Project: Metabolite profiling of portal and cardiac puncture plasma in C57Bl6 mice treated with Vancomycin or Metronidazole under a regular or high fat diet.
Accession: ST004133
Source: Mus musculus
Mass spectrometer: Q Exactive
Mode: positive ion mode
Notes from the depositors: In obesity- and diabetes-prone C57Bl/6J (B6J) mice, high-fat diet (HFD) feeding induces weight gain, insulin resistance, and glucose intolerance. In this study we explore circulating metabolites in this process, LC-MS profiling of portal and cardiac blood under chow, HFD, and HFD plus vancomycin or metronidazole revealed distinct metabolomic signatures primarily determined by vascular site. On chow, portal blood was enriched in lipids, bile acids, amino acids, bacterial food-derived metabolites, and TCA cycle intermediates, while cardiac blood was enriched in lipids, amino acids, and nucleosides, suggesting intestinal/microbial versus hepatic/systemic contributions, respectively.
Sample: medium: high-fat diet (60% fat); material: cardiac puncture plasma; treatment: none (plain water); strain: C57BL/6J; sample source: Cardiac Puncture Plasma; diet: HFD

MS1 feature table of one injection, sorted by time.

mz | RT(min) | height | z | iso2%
227.199 | 1.63 | 8.1e5 | 1 | -
413.287 | 1.63 | 6.9e5 | - | -
704.451 | 1.63 | 6.9e5 | 1 | -
556.271 | 1.63 | 6.9e5 | 1 | -
204.086 | 1.63 | 5.7e5 | - | -
418.313 | 1.63 | 5.5e5 | - | -
297.240 | 1.63 | 5.4e5 | 1 | -
279.157 | 1.63 | 5.3e5 | 1 | -
512.282 | 1.63 | 5.2e5 | 1 | -
116.052 | 1.63 | 5.0e5 | - | -
401.287 | 1.63 | 4.2e5 | - | -
489.208 | 1.63 | 3.2e5 | - | -
345.254 | 1.63 | 2.8e5 | - | -
446.368 | 1.63 | 2.5e5 | - | -
469.386 | 1.63 | 2.3e5 | - | -
385.328 | 1.63 | 2.1e5 | - | -
353.136 | 1.63 | 2.0e5 | - | -
395.203 | 1.63 | 1.9e5 | - | -
289.235 | 1.63 | 1.9e5 | - | -
467.225 | 1.63 | 1.9e5 | - | -
467.370 | 1.63 | 1.7e5 | - | -
163.074 | 1.64 | 1.6e6 | 1 | -
404.298 | 1.64 | 1.4e6 | 1 | -
343.151 | 1.64 | 8.0e5 | 1 | -
532.380 | 1.64 | 3.8e5 | 1 | -
668.249 | 1.64 | 3.6e5 | - | -
604.401 | 1.64 | 3.5e5 | 1 | -
491.372 | 1.64 | 2.8e5 | - | -
171.137 | 1.64 | 2.4e5 | - | -
197.152 | 1.64 | 1.8e5 | - | -
504.386 | 1.64 | 1.7e5 | - | -
531.404 | 1.64 | 1.9e6 | 1 | -
690.436 | 1.64 | 1.5e6 | 1 | 12
762.492 | 1.64 | 6.9e5 | 1 | 15
414.225 | 1.64 | 6.1e5 | 1 | -
390.282 | 1.64 | 5.1e5 | - | -
402.281 | 1.64 | 5.0e5 | 1 | -
490.371 | 1.64 | 5.0e5 | - | -
590.386 | 1.64 | 4.8e5 | 1 | -
416.297 | 1.64 | 4.5e5 | 1 | -
319.224 | 1.64 | 4.3e5 | 1 | -
576.371 | 1.64 | 3.6e5 | - | -
360.178 | 1.64 | 3.2e5 | - | -
330.261 | 1.64 | 2.6e5 | - | -
688.420 | 1.64 | 2.4e5 | 1 | -
702.436 | 1.64 | 2.2e5 | 1 | -
297.056 | 1.64 | 2.1e5 | - | -
387.308 | 1.64 | 2.0e5 | - | -
519.403 | 1.64 | 1.9e5 | - | -
473.344 | 1.64 | 1.8e5 | - | -
604.437 | 1.64 | 1.8e5 | - | -
341.350 | 1.65 | 1.2e6 | 1 | -
321.164 | 1.65 | 8.8e5 | 1 | -
676.420 | 1.65 | 8.3e5 | 1 | -
445.364 | 1.65 | 8.1e5 | - | -
199.168 | 1.65 | 6.4e5 | 1 | -
373.256 | 1.65 | 5.3e5 | 1 | -
164.033 | 1.65 | 5.3e5 | - | -
376.266 | 1.65 | 4.2e5 | - | -
443.309 | 1.65 | 3.9e5 | 1 | -
269.097 | 1.65 | 2.9e5 | - | -
476.355 | 1.65 | 2.3e5 | - | -
269.245 | 1.65 | 2.1e5 | - | -
459.380 | 1.65 | 2.0e5 | - | -
504.277 | 1.65 | 1.9e5 | - | -
385.256 | 1.65 | 1.9e5 | - | -
474.338 | 1.65 | 1.9e5 | - | -
455.334 | 1.65 | 1.9e5 | - | -
156.137 | 1.65 | 1.7e5 | - | -
223.168 | 1.65 | 8.9e5 | - | -
461.360 | 1.65 | 3.2e5 | - | -
748.476 | 1.65 | 1.0e6 | 1 | 11
504.351 | 1.65 | 5.4e5 | 1 | -
442.168 | 1.65 | 3.7e5 | - | -
562.355 | 1.65 | 2.5e5 | 1 | -
429.282 | 1.65 | 2.4e5 | - | -
250.986 | 1.65 | 2.0e5 | - | -
446.307 | 1.66 | 1.2e6 | 1 | -
662.406 | 1.66 | 9.8e5 | 1 | 9
648.390 | 1.66 | 5.3e5 | 1 | -
184.096 | 1.66 | 2.8e5 | - | -
487.323 | 1.66 | 2.7e5 | - | -
781.463 | 1.66 | 2.2e5 | 1 | -
221.152 | 1.66 | 5.9e5 | 1 | -
590.422 | 1.66 | 3.4e5 | 1 | -
264.052 | 1.66 | 3.0e5 | - | -
249.110 | 1.66 | 2.3e5 | - | -
473.308 | 1.67 | 1.2e6 | - | -
165.090 | 1.67 | 4.6e5 | - | -
383.328 | 1.67 | 3.7e5 | 1 | -
285.092 | 1.67 | 2.9e5 | - | -
541.370 | 1.67 | 2.2e5 | - | -
327.229 | 1.67 | 1.9e5 | - | -
481.274 | 1.67 | 1.8e5 | - | -
691.615 | 1.67 | 2.1e6 | - | -
490.334 | 1.67 | 1.8e6 | 1 | 6
666.613 | 1.67 | 8.1e5 | 1 | -
559.380 | 1.67 | 4.1e5 | 1 | -
263.126 | 1.67 | 3.3e5 | - | -
734.462 | 1.67 | 3.2e5 | 1 | -
455.297 | 1.67 | 3.1e5 | 1 | -
521.417 | 1.67 | 2.4e5 | - | -
463.375 | 1.67 | 2.1e5 | - | -
716.619 | 1.67 | 1.9e5 | - | -
576.406 | 1.68 | 2.4e6 | - | -
476.319 | 1.68 | 1.7e6 | 1 | -
459.292 | 1.68 | 1.3e6 | - | -
385.343 | 1.68 | 4.1e5 | - | -
219.209 | 1.68 | 2.6e5 | - | -
460.266 | 1.68 | 2.4e5 | - | -
567.346 | 1.68 | 2.0e5 | - | -
305.245 | 1.68 | 2.0e5 | - | -
223.987 | 1.68 | 7.5e5 | - | -
634.374 | 1.68 | 5.0e5 | 1 | -
135.116 | 1.68 | 4.9e5 | - | -
243.209 | 1.68 | 3.8e5 | - | -
175.147 | 1.68 | 3.8e5 | - | -
121.100 | 1.68 | 3.6e5 | - | -
614.239 | 1.68 | 2.6e5 | - | -
706.430 | 1.68 | 1.9e5 | 1 | -
257.224 | 1.68 | 1.7e5 | - | -
562.391 | 1.69 | 1.8e6 | 1 | 8
467.258 | 1.69 | 1.6e6 | 1 | -
161.131 | 1.69 | 6.1e5 | - | -
441.281 | 1.69 | 4.0e5 | 1 | -
578.255 | 1.69 | 3.0e5 | 1 | -
92.335 | 1.69 | 2.5e5 | - | -
203.178 | 1.69 | 2.0e5 | - | -
133.100 | 1.69 | 1.9e5 | - | -
95.085 | 1.69 | 1.7e5 | - | -
81.069 | 1.69 | 1.7e5 | - | -
205.194 | 1.69 | 1.7e5 | - | -
577.410 | 1.69 | 1.0e6 | - | -
502.241 | 1.69 | 8.5e5 | 1 | -
545.365 | 1.69 | 4.7e5 | - | -
383.364 | 1.69 | 3.7e5 | - | -
147.116 | 1.69 | 3.0e5 | - | -
149.132 | 1.69 | 3.0e5 | - | -
720.446 | 1.69 | 2.9e5 | - | -
639.402 | 1.69 | 2.9e5 | 1 | -
527.354 | 1.69 | 2.2e5 | - | -
189.163 | 1.69 | 2.1e5 | - | -
446.251 | 1.69 | 2.1e5 | - | -
123.116 | 1.69 | 2.0e5 | - | -
391.282 | 1.70 | 1.4e6 | 1 | -
432.265 | 1.70 | 7.6e5 | - | -
418.276 | 1.70 | 3.2e5 | - | -
453.243 | 1.70 | 2.8e5 | - | -
606.344 | 1.70 | 2.5e5 | - | -
283.261 | 1.70 | 1.9e5 | - | -
634.447 | 1.70 | 1.7e6 | 1 | 10
373.271 | 1.70 | 7.7e5 | 1 | -
313.319 | 1.70 | 6.3e5 | 1 | -
620.359 | 1.70 | 4.1e5 | 1 | -
354.261 | 1.70 | 3.9e5 | - | -
546.360 | 1.70 | 3.6e5 | 1 | -
432.292 | 1.70 | 2.6e5 | - | -
301.214 | 1.70 | 2.2e5 | - | -
415.238 | 1.70 | 1.9e5 | - | -
611.497 | 1.70 | 1.8e5 | - | -
517.334 | 1.71 | 2.1e6 | - | -
488.318 | 1.71 | 1.6e6 | 1 | -
499.323 | 1.71 | 1.2e6 | 1 | -
413.250 | 1.71 | 1.1e6 | - | -
317.193 | 1.71 | 8.6e5 | 1 | -
539.316 | 1.71 | 8.1e5 | 1 | -
475.306 | 1.71 | 4.0e5 | - | -
413.214 | 1.71 | 2.9e5 | - | -
355.261 | 1.71 | 2.4e5 | - | -
692.415 | 1.71 | 2.1e5 | - | -
478.202 | 1.71 | 2.1e5 | - | -
502.261 | 1.71 | 2.0e5 | - | -
335.234 | 1.71 | 1.7e5 | - | -
353.245 | 1.71 | 2.4e6 | 1 | -
418.250 | 1.71 | 9.3e5 | 1 | -
362.251 | 1.71 | 4.2e5 | - | -
449.146 | 1.71 | 3.3e5 | - | -
522.235 | 1.71 | 3.0e5 | - | -
647.539 | 1.71 | 2.7e5 | - | -
325.250 | 1.71 | 2.6e5 | - | -
527.306 | 1.71 | 2.5e5 | - | -
678.399 | 1.71 | 2.2e5 | - | -
592.328 | 1.71 | 1.8e5 | - | -
334.220 | 1.71 | 8.4e5 | 1 | -
448.323 | 1.71 | 8.0e5 | - | -
180.101 | 1.71 | 2.7e5 | - | -
320.204 | 1.71 | 2.3e5 | - | -
474.303 | 1.72 | 1.4e6 | - | -
458.271 | 1.72 | 8.8e5 | - | -
399.235 | 1.72 | 1.7e6 | 1 | -
277.126 | 1.72 | 1.1e6 | 1 | -
439.227 | 1.72 | 7.0e5 | - | -
646.535 | 1.72 | 6.8e5 | - | -
462.199 | 1.72 | 4.0e5 | - | -
620.431 | 1.72 | 4.0e5 | - | -
611.371 | 1.72 | 3.8e5 | 1 | -
394.223 | 1.72 | 3.8e5 | - | -
414.254 | 1.72 | 2.8e5 | - | -
345.261 | 1.72 | 2.1e5 | - | -
501.303 | 1.72 | 2.0e5 | - | -
630.612 | 1.73 | 5.4e5 | - | -
571.379 | 1.73 | 5.3e5 | 1 | -
313.235 | 1.73 | 4.3e5 | - | -
294.152 | 1.73 | 2.8e5 | - | -
157.049 | 1.73 | 2.6e5 | - | -
519.334 | 1.73 | 2.2e5 | - | -
280.233 | 1.73 | 1.8e5 | - | -
209.152 | 1.73 | 1.8e5 | - | -
385.219 | 1.73 | 1.2e6 | 1 | -
431.297 | 1.73 | 1.0e6 | 1 | -
465.243 | 1.73 | 9.0e5 | 1 | -
274.199 | 1.73 | 4.6e5 | - | -
345.224 | 1.73 | 3.8e5 | - | -
459.277 | 1.73 | 2.6e5 | - | -
404.260 | 1.73 | 2.5e5 | - | -
418.173 | 1.73 | 1.9e5 | - | -
149.022 | 1.73 | 1.8e5 | - | -
648.623 | 1.74 | 2.3e6 | 1 | -
511.285 | 1.74 | 1.9e6 | 1 | -
650.639 | 1.74 | 6.8e5 | 1 | -
451.227 | 1.74 | 5.0e5 | - | -
636.624 | 1.74 | 4.8e5 | 1 | -
399.271 | 1.74 | 4.5e5 | - | -
425.212 | 1.74 | 4.4e5 | - | -
430.240 | 1.74 | 4.0e5 | - | -
348.235 | 1.74 | 3.2e5 | - | -
318.233 | 1.74 | 3.0e5 | - | -
157.121 | 1.74 | 2.7e5 | - | -
115.832 | 1.74 | 2.0e5 | - | -
671.266 | 1.74 | 1.9e5 | - | -
483.292 | 1.74 | 1.8e5 | - | -
449.327 | 1.74 | 1.8e5 | - | -
360.235 | 1.74 | 1.6e6 | - | -
299.219 | 1.74 | 1.1e6 | 1 | -
518.331 | 1.74 | 8.5e5 | - | -
437.211 | 1.74 | 6.8e5 | - | -
331.245 | 1.74 | 6.7e5 | - | -
306.189 | 1.74 | 5.4e5 | - | -
592.401 | 1.74 | 5.4e5 | 1 | -
388.157 | 1.74 | 4.1e5 | - | -
411.196 | 1.74 | 3.6e5 | - | -
646.608 | 1.74 | 3.5e5 | 1 | -
203.090 | 1.74 | 3.3e5 | - | -
390.246 | 1.74 | 2.8e5 | - | -
631.615 | 1.74 | 2.8e5 | - | -
374.251 | 1.74 | 2.5e5 | - | -
439.264 | 1.74 | 1.8e5 | - | -
605.601 | 1.74 | 1.8e5 | - | -
487.287 | 1.74 | 1.8e5 | - | -
497.269 | 1.75 | 2.8e6 | 1 | -
285.288 | 1.75 | 1.5e6 | 1 | -
420.292 | 1.75 | 1.1e6 | 1 | -
371.204 | 1.75 | 7.6e5 | - | -
634.608 | 1.75 | 3.9e5 | 1 | -
265.102 | 1.75 | 3.4e5 | - | -
238.178 | 1.75 | 2.8e5 | - | -
287.219 | 1.75 | 2.3e5 | - | -
355.281 | 1.75 | 1.7e5 | - | -
256.189 | 1.75 | 1.6e6 | - | -
385.255 | 1.75 | 8.8e5 | - | -
620.592 | 1.75 | 6.5e5 | - | -
397.218 | 1.75 | 3.2e5 | - | -
242.173 | 1.75 | 3.1e5 | - | -
543.349 | 1.75 | 2.9e5 | - | -
302.230 | 1.75 | 2.1e5 | - | -
103.800 | 1.75 | 1.9e5 | - | -
267.170 | 1.75 | 1.6e6 | 1 | -
317.230 | 1.75 | 1.4e6 | - | -
622.608 | 1.75 | 1.2e6 | 1 | -
375.198 | 1.75 | 1.1e6 | 1 | -
403.266 | 1.75 | 8.3e5 | - | -
425.249 | 1.75 | 4.8e5 | - | -
604.598 | 1.75 | 4.1e5 | - | -
129.090 | 1.75 | 3.3e5 | - | -
272.184 | 1.75 | 2.5e5 | - | -
273.215 | 1.75 | 2.3e5 | - | -
602.583 | 1.75 | 2.1e5 | - | -
392.225 | 1.76 | 2.0e6 | 1 | -
458.281 | 1.76 | 1.3e6 | - | -
178.085 | 1.76 | 9.7e5 | - | -
346.219 | 1.76 | 9.2e5 | - | -
156.137 | 1.76 | 8.4e5 | - | -
385.291 | 1.76 | 2.8e5 | - | -
217.142 | 1.76 | 2.8e5 | - | -
174.148 | 1.76 | 2.7e5 | - | -
211.108 | 1.76 | 2.6e5 | - | -
608.593 | 1.76 | 2.5e5 | - | -
459.256 | 1.76 | 2.3e5 | - | -
269.209 | 1.76 | 2.2e5 | - | -
101.059 | 1.76 | 1.8e5 | - | -
483.253 | 1.76 | 2.1e6 | - | -
578.386 | 1.76 | 1.9e6 | 1 | -
371.276 | 1.76 | 1.6e6 | 1 | -
406.277 | 1.76 | 1.5e6 | 1 | -
371.240 | 1.76 | 1.4e6 | 1 | -
378.209 | 1.76 | 1.2e6 | 1 | -
389.250 | 1.76 | 1.0e6 | - | -
375.235 | 1.76 | 7.4e5 | - | -
246.168 | 1.76 | 5.4e5 | - | -
325.198 | 1.76 | 5.1e5 | - | -
594.578 | 1.76 | 4.4e5 | 1 | -
411.234 | 1.76 | 3.5e5 | - | -
401.338 | 1.76 | 3.3e5 | - | -
621.596 | 1.76 | 2.9e5 | - | -
255.194 | 1.76 | 2.9e5 | - | -
267.193 | 1.76 | 2.6e5 | - | -
260.184 | 1.76 | 2.5e5 | - | -
311.219 | 1.76 | 2.5e5 | - | -
455.260 | 1.76 | 2.3e5 | - | -
401.251 | 1.76 | 2.3e5 | - | -
357.188 | 1.76 | 2.3e5 | - | -
339.214 | 1.76 | 2.1e5 | - | -
284.183 | 1.76 | 2.1e5 | - | -
330.224 | 1.76 | 1.8e5 | - | -
243.194 | 1.76 | 1.7e5 | - | -
389.286 | 1.77 | 1.7e6 | 1 | -
417.281 | 1.77 | 1.5e6 | - | -
432.189 | 1.77 | 1.1e6 | 1 | -
364.230 | 1.77 | 6.4e5 | - | -
329.147 | 1.77 | 5.2e5 | - | -
203.127 | 1.77 | 5.2e5 | - | -
279.157 | 1.77 | 3.4e5 | - | -
642.258 | 1.77 | 3.4e5 | - | -
631.234 | 1.77 | 3.2e5 | - | -
253.178 | 1.77 | 3.2e5 | - | -
309.204 | 1.77 | 3.0e5 | - | -
195.137 | 1.77 | 2.6e5 | - | -
95.085 | 1.77 | 1.7e5 | - | -
357.261 | 1.77 | 1.8e6 | 1 | -
375.271 | 1.77 | 1.7e6 | 1 | -
273.204 | 1.77 | 8.3e5 | - | -
357.224 | 1.77 | 7.8e5 | 1 | -
327.214 | 1.77 | 6.5e5 | - | -
332.204 | 1.77 | 5.5e5 | - | -
304.173 | 1.77 | 5.4e5 | - | -
409.180 | 1.77 | 4.5e5 | - | -
306.225 | 1.77 | 4.0e5 | - | -
139.111 | 1.77 | 3.7e5 | - | -
564.370 | 1.77 | 2.8e5 | - | -
393.264 | 1.77 | 2.8e5 | - | -
124.111 | 1.77 | 2.7e5 | - | -
373.219 | 1.77 | 2.2e5 | - | -
215.163 | 1.77 | 2.2e5 | - | -
383.203 | 1.77 | 2.1e5 | - | -
355.245 | 1.77 | 2.1e5 | - | -
152.106 | 1.77 | 2.0e5 | - | -
387.235 | 1.77 | 1.9e5 | - | -
451.270 | 1.78 | 1.4e6 | 1 | -
350.214 | 1.78 | 1.1e6 | 1 | -
228.158 | 1.78 | 8.5e5 | - | -
666.634 | 1.78 | 5.9e5 | 1 | -
364.194 | 1.78 | 5.1e5 | - | -
318.188 | 1.78 | 4.8e5 | - | -
295.188 | 1.78 | 4.6e5 | - | -
333.188 | 1.78 | 4.0e5 | - | -
347.167 | 1.78 | 3.3e5 | - | -
279.111 | 1.78 | 2.8e5 | - | -
268.152 | 1.78 | 2.4e5 | - | -
316.209 | 1.78 | 2.0e5 | - | -
241.178 | 1.78 | 2.8e6 | 1 | -
469.238 | 1.78 | 1.9e6 | 1 | -
423.211 | 1.78 | 4.1e5 | - | -
566.546 | 1.78 | 2.5e5 | - | -
265.178 | 1.78 | 2.3e5 | - | -
115.075 | 1.78 | 2.2e5 | - | -
390.208 | 1.79 | 1.4e6 | 1 | -
276.215 | 1.79 | 1.3e6 | 1 | -
392.261 | 1.79 | 8.6e5 | - | -
641.255 | 1.79 | 6.0e5 | - | -
400.251 | 1.79 | 4.6e5 | - | -
423.196 | 1.79 | 3.8e5 | - | -
508.205 | 1.79 | 3.7e5 | - | -
210.147 | 1.79 | 3.3e5 | - | -
83.084 | 1.79 | 3.0e5 | - | -
350.178 | 1.79 | 2.4e5 | - | -
476.283 | 1.79 | 6.3e5 | - | -
376.193 | 1.79 | 6.3e5 | - | -
341.229 | 1.79 | 5.8e5 | - | -
311.181 | 1.79 | 5.4e5 | - | -
301.162 | 1.79 | 4.9e5 | - | -
258.169 | 1.79 | 4.5e5 | - | -
473.272 | 1.79 | 4.3e5 | - | -
365.190 | 1.79 | 2.3e5 | - | -
455.222 | 1.79 | 1.4e6 | 1 | -
378.245 | 1.79 | 7.1e5 | - | -
287.147 | 1.79 | 5.7e5 | - | -
550.355 | 1.79 | 3.0e5 | - | -
282.168 | 1.79 | 2.3e5 | - | -
99.512 | 1.79 | 2.3e5 | - | -
538.516 | 1.80 | 1.7e6 | 1 | -
406.313 | 1.80 | 1.4e6 | 1 | -
441.207 | 1.80 | 1.1e6 | 1 | -
111.019 | 1.80 | 9.1e5 | - | -
419.224 | 1.80 | 8.5e5 | 1 | -
520.505 | 1.80 | 7.6e5 | 1 | -
320.240 | 1.80 | 7.5e5 | - | -
221.152 | 1.80 | 7.3e5 | 1 | -
97.101 | 1.80 | 6.6e5 | - | -
359.240 | 1.80 | 5.1e5 | - | -
370.105 | 1.80 | 4.8e5 | - | -
